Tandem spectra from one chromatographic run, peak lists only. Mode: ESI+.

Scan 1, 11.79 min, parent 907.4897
905.666: 14
905.468: 25
904.733: 10
904.561: 9
903.729: 10
903.570: 18
903.107: 14
876.680: 8
840.497: 45
839.554: 15
839.491: 100
838.478: 25
837.479: 32
634.883: 9
584.263: 12
583.255: 26
550.219: 10
435.205: 9
333.160: 8
302.204: 8
270.989: 17
268.978: 9
263.173: 9
249.143: 8
243.111: 8
241.154: 8
232.951: 8
226.952: 15

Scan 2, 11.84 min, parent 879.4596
879.448: 65
877.502: 9
876.771: 9
876.651: 10
875.612: 10
813.457: 26
812.456: 54
811.464: 100
699.435: 10
623.217: 9
615.712: 8
609.260: 8
583.253: 31
556.214: 11
555.219: 17
552.404: 9
515.978: 9
503.308: 8
490.465: 10
489.319: 10
305.252: 9
239.992: 8
232.947: 9
217.105: 95
215.120: 8
215.089: 14
213.083: 8
85.080: 8

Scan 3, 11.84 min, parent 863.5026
863.494: 100
860.539: 12
859.684: 13
859.544: 27
841.430: 10
822.408: 9
772.801: 10
729.587: 9
685.593: 9
621.410: 10
609.251: 9
585.256: 11
584.260: 23
583.249: 21
583.194: 10
555.219: 9
554.558: 9
552.325: 10
513.318: 9
465.268: 11
452.309: 11
415.227: 12
357.186: 10
325.218: 12
311.273: 9
289.003: 9
201.071: 13
125.073: 12

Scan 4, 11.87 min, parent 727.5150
727.506: 7
687.441: 13
686.437: 47
685.434: 100

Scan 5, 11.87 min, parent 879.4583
877.490: 12
875.497: 10
814.470: 8
813.458: 25
812.451: 35
811.460: 71
809.558: 8
743.493: 8
687.444: 8
625.250: 8
608.621: 8
585.261: 9
583.264: 15
567.313: 8
555.221: 8
549.256: 8
545.382: 9
539.287: 8
503.227: 8
469.342: 9
393.268: 8
219.113: 8
218.108: 14
217.105: 100
217.076: 7
216.756: 8
215.080: 8
123.157: 8

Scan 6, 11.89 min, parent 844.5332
842.585: 5
842.494: 11
842.334: 3
841.651: 3
841.495: 27
840.497: 33
821.750: 3
797.514: 7
778.542: 3
777.533: 9
776.538: 43
775.530: 100
615.495: 4
588.252: 3
585.252: 9
584.257: 11
583.250: 7
553.243: 3
519.290: 7
499.315: 5
498.303: 5
497.309: 10
489.285: 3
475.325: 5
377.264: 3
311.302: 3
281.060: 3
179.108: 4

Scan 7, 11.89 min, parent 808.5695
807.050: 13
806.609: 12
806.563: 20
709.500: 8
672.460: 8
672.411: 8
651.443: 7
584.254: 19
583.249: 20
555.222: 28
553.303: 7
551.498: 7
539.283: 8
521.409: 8
509.175: 7
499.191: 9
494.400: 8
392.188: 8
311.266: 10
308.233: 7
296.203: 8
290.006: 7
151.131: 13
150.129: 13
148.994: 8
148.094: 8
147.123: 16
146.118: 100

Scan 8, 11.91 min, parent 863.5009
863.496: 100
861.654: 13
861.544: 16
860.543: 26
859.549: 15
797.536: 10
691.522: 8
641.508: 8
609.264: 8
608.257: 21
607.247: 19
602.359: 8
591.503: 8
587.240: 11
584.244: 12
583.255: 31
583.181: 8
536.385: 8
529.768: 8
494.582: 8
417.266: 9
351.246: 9
330.028: 8
329.033: 14
325.216: 10
249.115: 9
237.002: 10
201.114: 8

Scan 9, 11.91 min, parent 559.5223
559.518: 100
557.582: 9
557.471: 11
557.429: 12
557.332: 8
557.300: 5
556.482: 6
556.449: 7
529.319: 9
477.497: 9
477.462: 8
476.406: 9
423.055: 9
408.467: 7
399.220: 7
365.198: 11
352.908: 12
326.894: 11
305.176: 10
302.235: 12
294.323: 8
270.282: 7
257.110: 9
179.100: 9

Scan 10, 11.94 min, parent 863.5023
863.491: 100
861.702: 8
861.646: 6
861.546: 10
860.692: 7
860.609: 6
860.541: 12
859.682: 9
859.534: 11
826.559: 5
821.423: 8
818.511: 7
781.562: 5
607.254: 8
585.242: 6
583.249: 17
569.524: 6
495.560: 7
456.275: 5
427.511: 5
397.225: 5
383.116: 5
357.224: 5
313.264: 5
201.072: 12
180.881: 5
165.093: 5
137.094: 5

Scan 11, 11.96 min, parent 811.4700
811.459: 100
809.707: 6
809.650: 6
809.563: 19
809.489: 6
808.554: 5
808.434: 6
807.933: 5
807.537: 5
807.449: 6
807.068: 5
644.422: 5
591.500: 8
589.472: 7
583.248: 14
583.108: 5
561.281: 6
557.235: 5
556.225: 5
555.218: 7
551.488: 5
488.370: 5
386.130: 5
353.270: 10
313.277: 6
146.117: 15
142.939: 5
137.064: 6

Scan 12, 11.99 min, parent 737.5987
737.590: 100
735.604: 9
735.522: 9
735.468: 8
734.479: 8
691.501: 7
677.126: 6
672.464: 6
671.411: 8
651.337: 7
632.428: 8
510.307: 6
505.835: 7
499.116: 8
494.600: 7
430.922: 6
409.271: 7
362.925: 6
309.202: 6
301.229: 7
294.944: 9
269.138: 7
243.148: 9
243.114: 7
220.101: 6
177.095: 8
142.937: 7
108.959: 7

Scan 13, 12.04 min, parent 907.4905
907.479: 75
904.571: 7
903.671: 6
903.568: 12
842.502: 7
841.491: 27
840.493: 35
840.339: 4
839.490: 100
839.104: 5
837.474: 9
831.569: 4
812.164: 5
770.867: 5
626.277: 5
623.248: 4
605.420: 4
587.533: 6
584.253: 11
583.251: 16
581.242: 4
569.606: 4
539.255: 6
371.243: 6
362.934: 6
345.022: 7
232.947: 5
175.119: 5

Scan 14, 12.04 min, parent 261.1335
261.131: 100
259.151: 11
259.113: 7
259.079: 6
252.860: 5
228.155: 5
187.057: 5
162.089: 5

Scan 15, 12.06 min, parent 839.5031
839.492: 100
837.698: 1
837.557: 1
837.479: 3
835.536: 1
772.505: 1
771.478: 1
635.450: 1
615.492: 2
586.264: 1
585.249: 2
584.251: 5
583.251: 15
566.895: 1
441.308: 1
377.269: 1
375.241: 1
353.266: 1
329.025: 1
301.212: 1
288.991: 1
271.995: 1
270.987: 2
249.007: 1

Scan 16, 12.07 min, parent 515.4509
513.395: 100
512.372: 52
512.327: 51
482.808: 46
477.306: 49
471.971: 56
471.418: 47
471.168: 46
454.792: 47
451.218: 51
450.469: 56
427.178: 46
291.821: 67
275.099: 57
270.278: 46
261.133: 52
243.939: 49
226.957: 37
191.991: 52
187.054: 56
156.993: 70

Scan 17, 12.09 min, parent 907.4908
907.478: 100
905.687: 3
905.568: 5
905.467: 3
904.707: 3
904.569: 8
903.720: 4
903.567: 12
903.138: 2
850.894: 3
849.478: 2
842.505: 7
841.498: 10
840.495: 35
839.492: 69
837.474: 5
734.347: 2
634.880: 3
584.259: 6
583.247: 13
568.268: 3
496.569: 3
494.581: 4
463.321: 2
226.952: 7
170.956: 2
157.041: 3
110.021: 3

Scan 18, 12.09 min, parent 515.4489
515.442: 100
513.485: 5
513.415: 4
512.821: 11
512.539: 7
495.334: 6
471.805: 5
455.259: 6
450.451: 4
367.693: 4
287.141: 6
277.140: 6
242.933: 5
233.160: 5
226.950: 5
225.218: 5
210.159: 6

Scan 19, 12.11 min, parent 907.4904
907.478: 100
905.572: 7
905.469: 9
904.562: 9
903.683: 3
903.562: 5
872.616: 3
844.525: 3
843.514: 3
842.490: 6
841.491: 18
840.494: 34
839.490: 70
839.401: 3
770.852: 5
769.419: 3
702.880: 3
662.527: 3
634.864: 3
625.266: 3
606.615: 5
586.248: 4
585.250: 4
584.253: 6
583.249: 19
531.459: 3
494.575: 3
345.020: 4

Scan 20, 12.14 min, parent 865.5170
863.617: 13
863.490: 100
862.622: 12
817.547: 18
727.402: 11
705.360: 11
641.517: 19
625.605: 10
611.454: 11
611.264: 16
610.271: 16
609.270: 22
608.255: 11
607.249: 43
592.486: 12
584.248: 19
583.249: 61
543.437: 10
543.316: 10
528.275: 10
521.450: 10
503.402: 12
491.325: 10
270.989: 13
244.914: 11
240.103: 10
230.998: 11
139.106: 10

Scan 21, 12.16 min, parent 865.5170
865.506: 100
863.620: 9
863.493: 36
862.131: 7
861.792: 8
860.647: 7
820.547: 9
799.408: 10
726.973: 8
632.574: 7
621.428: 11
609.271: 11
591.501: 7
585.256: 7
584.260: 7
583.250: 11
512.887: 7
463.793: 8
432.435: 7
353.271: 7
321.244: 8
319.242: 8
286.124: 7
273.182: 8
270.986: 7
249.001: 7
201.076: 9
119.919: 9

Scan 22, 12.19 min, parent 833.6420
831.526: 20
831.440: 15
830.522: 13
811.393: 13
675.500: 11
669.951: 15
660.453: 14
635.881: 14
634.902: 14
625.381: 15
583.252: 100
583.171: 14
499.916: 17
497.307: 15
457.394: 13
434.113: 14
382.221: 11
377.973: 16
329.026: 15
301.200: 27
289.243: 17
270.987: 29
266.957: 16
231.095: 14
226.947: 28
174.122: 12
173.081: 15
151.036: 12

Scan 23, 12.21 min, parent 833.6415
831.458: 19
830.664: 35
830.643: 19
830.624: 19
829.727: 22
804.671: 20
762.468: 22
676.545: 18
660.439: 18
634.444: 18
583.248: 100
581.475: 19
440.434: 20
430.912: 24
405.214: 19
364.038: 19
331.182: 19
323.154: 19
309.229: 19
304.245: 20
301.225: 19
270.996: 22
270.877: 21
270.245: 21
226.946: 30
173.076: 20
163.114: 19
158.966: 19

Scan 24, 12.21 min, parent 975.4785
975.474: 32
973.821: 9
973.662: 8
973.493: 5
972.661: 5
929.464: 18
909.486: 7
908.488: 11
907.476: 15
841.497: 20
840.496: 48
839.491: 100
837.519: 6
665.569: 5
661.227: 6
636.498: 7
623.225: 6
583.255: 22
581.278: 6
560.470: 7
479.307: 6
440.526: 7
275.172: 6
232.935: 6
226.955: 15
217.053: 6
216.914: 6
174.908: 6

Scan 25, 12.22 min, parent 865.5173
863.690: 24
863.576: 31
863.494: 100
862.844: 23
862.457: 35
861.711: 28
837.761: 26
817.510: 32
761.446: 23
746.609: 23
726.415: 24
698.368: 23
610.268: 22
608.956: 30
607.241: 26
591.263: 22
585.247: 31
583.247: 62
547.380: 26
538.405: 27
511.310: 23
347.240: 23
303.232: 29
271.192: 23
270.982: 29
213.156: 25
205.086: 22
188.986: 29

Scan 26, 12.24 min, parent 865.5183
865.510: 100
863.713: 11
863.492: 15
862.675: 12
862.550: 12
861.707: 6
861.561: 8
849.596: 5
817.513: 6
800.698: 5
663.412: 7
642.534: 5
641.541: 7
621.436: 7
609.259: 7
591.492: 7
584.251: 9
583.254: 19
552.349: 6
539.287: 6
494.566: 8
434.288: 5
337.149: 5
270.986: 5
226.955: 8
158.966: 7
135.001: 5
105.066: 6

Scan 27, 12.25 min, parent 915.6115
913.860: 45
913.625: 75
912.620: 60
912.507: 51
911.861: 45
911.737: 64
910.446: 49
795.755: 51
739.547: 45
720.393: 53
669.478: 42
659.360: 100
648.450: 40
645.408: 42
621.451: 42
597.373: 45
595.234: 68
594.545: 40
568.263: 45
528.326: 49
494.562: 40
439.271: 40
364.176: 39
349.186: 45
347.096: 52
319.221: 43
262.254: 45
122.091: 43

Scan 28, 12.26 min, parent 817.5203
817.510: 100
815.730: 8
815.610: 22
815.515: 18
815.093: 7
814.701: 7
814.633: 9
813.669: 10
813.629: 9
668.526: 6
648.435: 7
592.496: 19
591.627: 6
591.493: 52
547.188: 7
521.318: 6
442.233: 6
354.268: 10
353.268: 32
335.249: 12
313.272: 13
295.122: 8
282.039: 7
268.091: 6
232.007: 6
231.001: 10
226.951: 10
169.049: 6

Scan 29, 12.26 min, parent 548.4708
548.464: 100
546.611: 6
546.350: 9
545.553: 7
545.369: 14
545.313: 7
529.360: 6
482.273: 6
481.251: 7
480.258: 6
479.042: 8
456.778: 6
348.190: 7
345.148: 8
327.300: 7
326.306: 39
299.280: 19
298.274: 20
272.247: 7
271.247: 12
270.242: 83
254.242: 6
226.966: 9
218.072: 7
180.175: 8
148.036: 6
139.071: 6
132.105: 8

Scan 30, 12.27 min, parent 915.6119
915.602: 100
913.709: 6
913.667: 6
913.569: 5
912.846: 5
912.686: 5
911.656: 5
911.593: 6
855.052: 4
839.495: 6
801.097: 8
754.546: 8
660.369: 8
659.361: 11
646.439: 9
625.595: 5
515.306: 4
497.318: 5
494.557: 8
405.133: 7
379.309: 5
373.956: 6
366.107: 5
365.179: 5
314.275: 5
296.330: 6
233.115: 6
203.107: 5

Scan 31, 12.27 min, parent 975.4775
975.464: 21
973.706: 9
973.634: 8
971.737: 6
929.456: 11
916.630: 6
908.487: 8
907.480: 19
877.728: 6
843.475: 7
842.497: 8
841.505: 13
840.496: 39
839.498: 100
749.488: 8
623.233: 7
622.146: 6
597.421: 6
583.251: 13
575.416: 7
560.330: 7
548.462: 6
492.314: 6
369.313: 6
341.133: 6
312.138: 6
293.003: 6
226.952: 6

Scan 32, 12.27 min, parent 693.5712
693.562: 100
691.793: 8
691.626: 11
691.590: 7
691.473: 9
691.374: 6
690.792: 9
690.460: 9
689.447: 7
688.213: 7
664.446: 10
651.421: 11
622.419: 8
621.416: 7
558.945: 7
536.615: 6
443.318: 6
413.288: 7
412.315: 8
411.307: 15
399.208: 7
381.196: 7
345.052: 6
241.209: 8
200.960: 7
185.143: 8
158.967: 7
115.052: 7

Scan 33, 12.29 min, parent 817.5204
817.513: 100
815.609: 28
815.511: 31
813.720: 7
760.086: 7
713.577: 7
713.531: 8
620.369: 8
593.484: 10
592.496: 40
591.573: 7
591.497: 65
561.267: 10
545.344: 7
491.316: 8
464.339: 7
461.289: 9
459.371: 7
354.271: 8
353.265: 40
341.052: 17
340.810: 7
319.253: 7
313.277: 7
270.115: 7
180.138: 8
180.116: 8
127.039: 9

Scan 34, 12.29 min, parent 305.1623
305.159: 100
303.208: 4
303.172: 8
303.136: 9
237.097: 4
236.133: 4
170.962: 5
48.047: 5

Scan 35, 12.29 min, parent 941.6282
941.619: 100
938.688: 8
937.822: 7
937.706: 8
937.535: 8
839.488: 18
812.510: 7
789.070: 7
725.332: 7
677.929: 7
663.517: 8
661.356: 7
659.350: 15
636.941: 8
607.410: 7
545.624: 7
522.611: 6
462.251: 8
438.491: 7
397.174: 6
369.137: 8
347.094: 8
285.236: 8
281.892: 7
275.166: 9
226.948: 12
136.969: 9
133.102: 8

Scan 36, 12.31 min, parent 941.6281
941.617: 100
939.879: 5
939.784: 7
939.616: 5
938.713: 4
938.655: 6
937.680: 5
932.559: 3
808.483: 3
779.547: 4
770.849: 4
699.248: 4
685.373: 9
667.678: 3
647.453: 3
634.875: 3
633.266: 4
531.355: 4
520.583: 3
519.472: 6
437.363: 4
385.017: 4
340.292: 4
337.226: 4
226.953: 5
173.076: 4
146.115: 4
137.104: 3

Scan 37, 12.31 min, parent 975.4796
975.467: 34
970.777: 8
928.449: 8
908.482: 8
907.485: 10
842.678: 8
842.487: 19
841.492: 18
840.502: 52
839.731: 10
839.494: 100
769.113: 10
758.009: 13
621.417: 8
586.236: 8
583.257: 18
571.803: 8
536.473: 8
498.903: 8
481.358: 11
465.368: 8
427.155: 8
253.212: 8
230.116: 9
228.964: 8
226.951: 20
169.096: 8
156.959: 11

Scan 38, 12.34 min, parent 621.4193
621.415: 100
619.592: 4
619.539: 5
619.498: 8
619.444: 15
619.410: 9
619.255: 4
618.928: 4
618.425: 5
617.863: 4
607.456: 7
606.461: 6
605.563: 4
526.461: 4
523.233: 4
488.765: 4
419.175: 5
410.271: 4
393.202: 8
381.193: 5
380.187: 7
379.186: 14
352.157: 4
337.182: 4
333.065: 4
287.194: 4
282.313: 9
245.104: 5

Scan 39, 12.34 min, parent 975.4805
975.471: 44
970.724: 8
954.689: 9
931.486: 15
930.462: 8
908.481: 15
907.493: 21
841.501: 33
840.496: 89
839.499: 100
707.154: 10
687.649: 8
672.458: 8
665.113: 9
663.426: 9
635.451: 10
583.253: 13
547.495: 8
455.326: 8
430.208: 8
385.019: 9
362.929: 10
345.035: 19
294.938: 9
232.945: 8
226.952: 16
171.027: 9
142.937: 8

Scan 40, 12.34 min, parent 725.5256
725.519: 100
723.573: 9
723.366: 11
721.590: 9
721.482: 18
710.584: 12
702.446: 9
687.446: 21
686.444: 20
685.427: 41
659.450: 11
631.373: 10
621.431: 9
587.751: 9
498.352: 9
498.317: 13
497.312: 19
470.277: 12
469.285: 36
430.918: 10
430.319: 11
354.139: 10
322.029: 9
255.924: 11
239.245: 10
203.107: 9
135.077: 9
127.046: 12

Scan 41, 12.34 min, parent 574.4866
574.479: 100
572.574: 11
572.515: 8
571.889: 7
571.486: 8
571.316: 9
531.547: 15
530.538: 14
527.389: 7
513.469: 9
469.442: 8
407.036: 7
391.215: 9
377.319: 7
372.095: 8
353.323: 13
352.318: 32
319.153: 8
315.286: 8
297.177: 8
288.270: 8
271.317: 7
270.242: 11
253.079: 8
247.205: 7
245.070: 8
200.949: 8
196.073: 7

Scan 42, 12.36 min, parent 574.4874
574.480: 100
572.879: 3
572.504: 6
572.441: 4
571.513: 3
571.317: 3
531.533: 5
531.460: 3
530.501: 3
504.484: 3
469.472: 3
437.183: 3
405.676: 3
352.321: 8
350.236: 3
345.207: 3
299.298: 5
298.280: 4
297.170: 3
279.238: 4
271.241: 4
270.242: 6
256.268: 4
247.243: 3
243.123: 3
227.953: 4
200.098: 3
155.008: 4

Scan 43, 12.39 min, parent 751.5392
751.533: 100
749.577: 11
749.471: 19
747.856: 18
747.644: 9
709.375: 11
704.774: 8
688.442: 8
683.422: 14
653.386: 11
525.334: 8
499.297: 8
498.319: 18
497.311: 23
496.287: 25
495.293: 22
493.238: 11
461.357: 8
435.234: 11
405.291: 9
395.273: 10
328.894: 8
313.279: 9
243.076: 8
211.211: 10
173.076: 9
158.965: 8
94.026: 9

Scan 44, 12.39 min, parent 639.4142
639.411: 100
637.765: 8
637.703: 7
637.388: 21
636.427: 10
635.445: 13
620.444: 7
619.440: 14
569.309: 13
523.315: 8
520.580: 11
494.560: 7
482.533: 7
428.224: 7
401.007: 7
394.146: 7
371.160: 7
311.291: 9
305.159: 7
294.944: 7
286.987: 7
284.299: 7
282.320: 10
227.953: 6
135.054: 8
134.098: 9
130.161: 8
90.974: 7

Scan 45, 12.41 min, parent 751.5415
751.531: 100
749.524: 7
748.720: 2
748.420: 2
748.139: 2
747.856: 3
747.549: 3
747.029: 3
745.534: 3
731.843: 2
731.186: 3
719.992: 2
713.492: 3
709.385: 3
705.603: 2
681.489: 2
549.401: 2
497.308: 7
495.292: 7
475.316: 2
397.464: 2
386.216: 2
379.922: 2
319.146: 2
314.269: 2
256.255: 2
226.951: 4
173.089: 2

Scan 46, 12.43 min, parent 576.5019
576.497: 100
574.559: 3
574.481: 70
574.402: 3
574.343: 4
574.308: 3
574.218: 3
573.838: 5
573.493: 5
573.400: 3
571.431: 3
555.830: 3
542.352: 3
536.592: 3
534.335: 2
528.252: 2
522.345: 3
507.473: 2
507.375: 3
447.050: 3
440.414: 3
426.837: 3
322.311: 3
315.190: 2
226.951: 2

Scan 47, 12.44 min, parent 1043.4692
1043.461: 36
1041.527: 10
997.457: 11
918.419: 7
907.473: 20
842.498: 10
841.484: 13
840.498: 35
839.489: 100
770.879: 10
759.570: 8
701.591: 8
634.863: 7
584.253: 7
532.538: 9
531.537: 9
522.600: 8
479.835: 7
413.295: 7
405.283: 8
362.929: 12
361.272: 9
345.181: 8
274.967: 9
243.943: 7
227.959: 8
226.952: 19
142.934: 7

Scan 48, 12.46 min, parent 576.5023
576.497: 100
574.905: 1
574.566: 1
574.484: 5
574.348: 1
573.844: 2
573.484: 1
573.442: 2
573.386: 2
573.327: 1
507.138: 2
504.877: 1
491.299: 1
441.229: 1
438.820: 1
421.125: 1
392.263: 1
337.215: 1
317.165: 1
304.971: 1
298.290: 1
282.343: 1
282.317: 1
268.296: 1
258.288: 1
231.855: 1
226.948: 1
140.030: 1

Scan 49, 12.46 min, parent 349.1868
349.183: 100
347.213: 5
347.175: 9
347.134: 11
346.154: 8
183.177: 7

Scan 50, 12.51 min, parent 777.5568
777.557: 100
775.903: 8
774.479: 6
773.753: 6
708.480: 6
637.522: 8
603.539: 7
587.464: 6
542.901: 9
522.320: 6
521.316: 16
509.356: 8
497.376: 8
497.316: 26
495.318: 7
494.569: 10
463.379: 6
451.304: 9
412.063: 6
371.850: 7
337.280: 8
335.230: 6
295.201: 9
258.256: 8
226.955: 12
200.974: 7
140.152: 7
96.082: 7

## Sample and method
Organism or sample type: Cyanobacteria
Mass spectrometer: maXis
Preparation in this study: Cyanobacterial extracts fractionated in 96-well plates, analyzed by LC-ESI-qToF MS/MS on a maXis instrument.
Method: LC-ESI-qToF MS/MS, maXis
Study: Cyanobacteria
